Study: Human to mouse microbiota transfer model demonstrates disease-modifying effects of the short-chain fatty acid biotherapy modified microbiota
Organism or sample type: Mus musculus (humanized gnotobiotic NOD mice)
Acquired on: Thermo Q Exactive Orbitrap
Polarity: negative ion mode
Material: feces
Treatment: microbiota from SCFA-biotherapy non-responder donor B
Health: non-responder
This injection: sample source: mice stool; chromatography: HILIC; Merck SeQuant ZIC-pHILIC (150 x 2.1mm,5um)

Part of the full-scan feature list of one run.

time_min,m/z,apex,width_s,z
5.23,236.056,1.5e6,25,-
5.23,341.087,8.9e5,36,-
5.23,475.371,4.3e5,62,-
5.23,286.093,3.9e5,41,-
5.23,266.103,3.9e5,28,-
5.23,459.375,3.5e5,37,-
5.23,379.124,2.9e5,13,-
5.24,163.040,6.9e5,25,-
5.24,260.114,6.4e5,43,-
5.24,459.347,5.4e5,54,-
5.24,263.071,3.7e5,15,-
5.26,186.077,1.1e6,82,-
5.26,241.072,9.1e5,93,-
5.26,210.077,6.7e5,48,-
5.26,235.109,5.6e5,31,-
5.26,320.114,4.8e5,25,-
5.26,394.114,4.2e5,42,-
5.26,266.067,4.2e5,22,-
5.26,354.119,3.9e5,21,-
5.26,195.588,3.6e5,17,-
5.26,96.970,3.5e5,85,-
5.26,207.066,2.8e5,19,-
5.27,256.082,6.5e5,23,-
5.27,290.103,4.7e5,46,-
5.27,303.179,4.1e5,12,-
5.27,155.071,3.6e5,13,-
5.27,666.058,3.3e5,27,-
5.27,293.212,3.3e5,14,-
5.27,247.155,2.9e5,15,-
5.27,346.093,2.8e5,10,-
5.29,240.088,8.8e5,29,-
5.29,125.900,8.0e5,38,-
5.29,324.108,6.4e5,27,-
5.29,228.087,5.4e5,93,-
5.29,361.161,4.9e5,25,-
5.29,462.298,4.9e5,27,-
5.29,391.173,3.5e5,8,-
5.29,328.236,3.3e5,5,-
5.29,103.040,3.2e5,35,-
5.29,329.233,3.2e5,31,-
5.29,335.126,3.1e5,18,-
5.29,215.093,2.9e5,11,-
5.30,269.139,2.3e6,30,1
5.30,323.125,7.5e5,10,-
5.30,248.059,6.1e5,25,-
5.30,289.128,5.2e5,20,-
5.30,556.325,4.8e5,43,-
5.30,230.103,4.6e5,34,-
5.30,211.081,4.4e5,15,-
5.30,315.072,4.2e5,70,-
5.30,320.134,3.9e5,34,-
5.30,565.283,3.8e5,27,-
5.30,359.124,3.3e5,12,-
5.30,292.119,3.0e5,11,-
5.33,190.054,1.5e6,45,-
5.33,123.902,1.2e6,44,-
5.33,324.080,7.6e5,37,-
5.33,443.352,6.9e5,55,-
5.33,262.073,4.6e5,24,-
5.33,245.048,3.1e5,11,-
5.33,269.249,3.0e5,10,-
5.35,198.077,9.5e5,41,-
5.35,405.049,7.2e5,63,-
5.35,329.183,5.4e5,35,-
5.36,164.035,3.8e5,19,-
5.36,332.182,3.1e5,11,-
5.36,517.353,3.0e5,41,-
5.38,209.045,5.5e5,93,-
5.38,192.067,5.4e5,25,-
5.38,367.161,3.6e5,8,-
5.38,471.312,2.9e5,21,-
5.38,245.114,2.8e5,69,-
5.39,288.190,1.0e6,25,-
5.39,265.119,5.6e5,77,-
5.39,380.099,4.1e5,58,-
5.39,271.071,3.6e5,23,-
5.39,455.319,2.6e5,23,-
5.41,241.083,8.3e5,35,-
5.41,305.043,4.0e5,32,-
5.42,232.119,2.7e5,12,-
5.44,133.058,3.9e5,20,-
5.44,340.103,3.7e5,13,-
5.44,180.066,3.5e5,85,-
5.44,301.092,3.3e5,62,-
5.45,300.108,3.2e5,17,-
5.47,393.190,3.5e5,25,-
5.49,597.145,7.4e5,65,-
5.50,333.191,3.3e5,32,-
5.50,329.136,3.0e5,8,-
5.50,191.057,2.7e5,32,-
5.52,267.123,1.7e6,55,1
5.53,287.150,2.5e6,58,-
5.53,143.071,6.5e5,66,-
5.55,143.108,3.6e5,45,-
5.56,258.098,4.7e5,51,-
5.59,166.054,1.0e6,143,-
5.59,207.103,4.9e5,51,-
5.59,183.102,2.8e5,25,-
5.59,340.104,2.6e5,16,-
5.61,315.167,3.3e5,18,-
